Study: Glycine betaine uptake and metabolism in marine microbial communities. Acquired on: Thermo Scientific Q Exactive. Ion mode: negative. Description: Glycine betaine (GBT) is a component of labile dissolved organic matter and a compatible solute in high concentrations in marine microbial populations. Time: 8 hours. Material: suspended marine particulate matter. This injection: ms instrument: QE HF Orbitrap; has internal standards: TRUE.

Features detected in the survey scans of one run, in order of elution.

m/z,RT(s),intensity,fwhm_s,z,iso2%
135.9440,1120,1.7e5,37,-,-
61.0269,1121,3.0e5,39,-,-
253.9024,1121,1.5e5,24,-,-
123.9009,1122,1.4e5,11,-,-
157.0113,1123,1.0e5,9,-,-
60.8694,1124,7.0e5,14,-,-
72.0078,1124,1.8e5,6,-,-
89.0132,1125,2.0e5,26,-,-
135.0553,1125,1.6e5,23,-,-
61.0172,1126,5.8e5,32,-,-
90.0085,1127,6.4e5,7,-,-
147.0665,1127,4.4e5,23,-,-
116.0243,1127,3.0e5,7,-,-
110.0429,1127,2.5e5,6,-,-
123.0188,1127,2.1e5,6,-,-
201.0775,1127,2.0e5,15,-,-
188.0571,1127,2.0e5,7,-,-
133.0589,1127,1.3e5,8,-,-
204.0885,1127,1.2e5,8,-,-
161.0823,1127,9.6e4,8,-,-
156.9421,1128,2.6e5,124,-,-
60.9780,1128,1.8e5,24,-,-
61.0269,1131,2.5e5,22,-,-
60.9789,1132,1.8e5,20,-,-
76.9867,1132,1.8e5,9,-,-
129.0910,1132,1.5e5,11,-,-
256.9465,1132,1.3e5,16,-,-
222.9145,1132,1.1e5,9,-,-
141.0005,1133,1.1e5,7,-,-
134.0712,1134,1.7e5,13,-,-
61.0025,1135,3.7e5,7,-,-
61.0358,1135,3.2e5,31,-,-
190.9742,1135,1.7e5,6,-,-
105.9346,1135,9.0e4,7,-,-
92.0493,1136,2.4e5,34,-,-
60.9794,1136,2.1e5,9,-,-
123.9008,1136,1.5e5,11,-,-
89.0231,1137,1.7e5,9,-,-
60.9573,1138,1.7e5,6,-,-
82.0398,1139,9.8e5,4,-,-
110.0347,1139,9.5e5,4,-,-
108.0191,1139,9.4e5,5,-,-
90.0085,1139,8.9e5,4,-,-
121.0507,1139,8.7e5,5,-,-
124.0504,1139,8.6e5,4,-,-
171.0667,1139,8.5e5,4,-,-
86.0235,1139,8.4e5,25,-,-
105.0445,1139,8.3e5,20,-,-
130.0399,1139,8.3e5,4,-,-
111.0551,1139,7.9e5,4,-,-
175.0617,1139,7.9e5,4,-,-
159.0666,1139,7.2e5,4,-,-
133.0508,1139,7.2e5,4,-,-
97.0395,1139,7.1e5,5,-,-
121.0395,1139,7.1e5,5,-,-
99.0187,1139,6.8e5,10,-,-
118.0399,1139,6.7e5,4,-,-
93.0081,1139,6.7e5,4,-,-
149.0458,1139,6.6e5,4,-,-
162.0662,1139,6.3e5,4,-,-
125.0344,1139,6.1e5,4,-,-
186.0777,1139,6.0e5,4,-,-
76.0027,1139,6.0e5,9,-,-
161.0459,1139,5.8e5,6,-,-
160.0507,1139,5.6e5,4,-,-
111.0188,1139,5.4e5,4,-,-
152.0456,1139,5.4e5,5,-,-
137.0346,1139,5.3e5,4,-,-
138.0662,1139,5.2e5,4,-,-
116.0242,1139,5.2e5,5,-,-
166.0613,1139,5.0e5,3,-,-
187.0618,1139,5.0e5,4,-,-
177.0773,1139,4.7e5,4,-,-
202.0727,1139,4.6e5,4,-,-
67.0289,1139,4.4e5,3,-,-
146.0348,1139,4.4e5,6,-,-
173.0460,1139,4.2e5,4,-,-
114.0184,1139,4.0e5,4,-,-
164.0455,1139,4.0e5,5,-,-
198.0778,1139,4.0e5,4,-,-
172.0619,1139,3.9e5,4,-,-
135.0552,1139,3.6e5,5,-,-
140.0455,1139,3.6e5,5,-,-
133.0395,1139,3.4e5,10,-,-
96.0079,1139,3.4e5,7,-,-
94.0285,1139,3.2e5,8,-,-
113.0344,1139,3.0e5,12,-,-
139.0502,1139,3.0e5,7,-,-
100.0028,1139,2.7e5,7,-,-
120.0191,1139,2.6e5,5,-,-
100.0392,1139,2.6e5,10,-,-
193.0723,1139,2.4e5,19,-,-
117.0185,1139,2.4e5,13,-,-
165.0773,1139,2.1e5,8,-,-
101.0343,1139,2.0e5,33,-,-
185.0823,1139,1.9e5,5,-,-
225.0888,1139,1.4e5,8,-,-
114.9350,1139,1.6e5,20,-,-
60.8694,1141,6.9e5,29,-,-
165.0184,1141,1.4e5,21,-,-
138.0186,1141,1.3e5,8,-,-
61.0166,1142,8.5e5,10,-,-
115.0388,1142,1.8e5,14,-,-
171.1381,1142,1.3e5,21,-,-
214.9331,1142,1.2e5,48,-,-
188.9536,1144,2.1e5,70,-,-
272.9241,1144,1.2e5,8,-,-
110.0234,1144,1.1e5,9,-,-
183.0667,1145,1.1e5,6,-,-
60.9825,1146,8.9e5,4,-,-
206.9518,1147,2.5e5,28,-,-
228.0887,1147,1.7e5,23,-,-
203.0931,1147,9.1e4,7,-,-
222.9293,1147,8.7e4,5,-,-
60.9729,1148,1.5e5,22,-,-
129.0909,1148,1.1e5,15,-,-
61.0268,1149,3.0e5,23,-,-
60.9565,1149,2.4e5,17,-,-
246.9296,1149,1.8e5,22,-,-
141.0003,1150,1.2e5,11,-,-
227.8247,1151,1.9e5,16,-,-
166.0533,1151,9.7e4,6,-,-
60.9473,1152,4.0e5,44,-,-
339.9038,1152,1.4e5,11,-,-
178.0613,1153,1.7e5,12,-,-
174.0663,1153,1.4e5,7,-,-
80.0105,1153,1.4e5,10,-,-
158.0462,1153,1.3e5,12,-,-
165.0771,1153,1.2e5,8,-,-
135.9440,1153,1.1e5,6,-,-
272.9239,1154,1.4e5,9,-,-
199.1695,1154,1.2e5,7,-,-
255.0997,1154,1.0e5,6,-,-
61.0268,1155,3.1e5,21,-,-
76.9867,1156,1.5e5,10,-,-
105.9346,1156,9.5e4,12,-,-
76.0027,1157,2.0e5,10,-,-
205.0724,1157,1.6e5,25,-,-
129.0293,1157,1.1e5,8,-,-
210.0780,1157,1.0e5,6,-,-
189.0773,1158,4.4e5,9,-,-
166.0613,1158,2.3e5,15,-,-
110.0428,1158,2.0e5,16,-,-
128.0341,1158,8.4e4,8,-,-
88.0391,1159,8.1e4,7,-,-
101.0232,1159,1.6e5,13,-,-
60.9666,1160,8.9e5,8,-,-
215.0735,1160,1.1e5,11,-,-
123.9009,1161,1.1e5,31,-,-
249.9699,1162,1.8e5,7,-,-
183.0668,1163,1.9e5,14,-,-
256.9464,1163,1.4e5,11,-,-
157.0112,1163,1.2e5,11,-,-
118.0398,1164,9.0e5,6,-,-
90.0085,1164,8.6e5,8,-,-
130.0399,1164,7.5e5,6,-,-
171.0667,1164,7.4e5,6,-,-
105.0445,1164,7.3e5,8,-,-
157.0510,1164,6.5e5,8,-,-
133.0508,1164,6.2e5,6,-,-
162.0662,1164,4.1e5,7,-,-
147.0665,1164,3.8e5,8,-,-
202.0727,1164,3.7e5,9,-,-
119.0239,1164,3.6e5,10,-,-
116.0242,1164,3.1e5,17,-,-
89.0132,1164,2.9e5,9,-,-
190.0728,1164,2.5e5,8,-,-
158.0463,1164,2.4e5,17,-,-
173.0823,1164,2.2e5,17,-,-
135.0553,1164,2.0e5,8,-,-
210.0780,1164,1.9e5,4,-,-
228.0887,1164,1.9e5,5,-,-
96.9685,1164,1.8e5,10,-,-
225.0890,1164,1.7e5,8,-,-
159.0300,1164,1.2e5,13,-,-
180.9572,1165,3.5e5,9,-,-
184.0620,1165,1.8e5,38,-,-
185.0823,1165,1.7e5,5,-,-
82.0285,1166,9.8e5,5,-,-
134.0348,1166,9.5e5,6,-,-
107.0238,1166,9.0e5,10,-,-
65.9971,1166,7.6e5,4,-,-
110.0347,1166,7.1e5,5,-,-
99.0187,1166,6.4e5,7,-,-
124.0504,1166,6.4e5,6,-,-
150.0662,1166,6.1e5,8,-,-
125.0344,1166,5.5e5,5,-,-
94.0034,1166,5.5e5,4,-,-
108.0191,1166,5.3e5,8,-,-
97.0395,1166,5.3e5,6,-,-
175.0617,1166,5.1e5,7,-,-
123.0552,1166,5.0e5,7,-,-
93.0081,1166,4.7e5,8,-,-
111.0551,1166,4.7e5,8,-,-
138.0661,1166,4.7e5,8,-,-
121.0395,1166,4.6e5,8,-,-
137.0345,1166,4.0e5,8,-,-
114.0184,1166,4.0e5,7,-,-
149.0458,1166,3.7e5,6,-,-
69.0081,1166,3.7e5,4,-,-
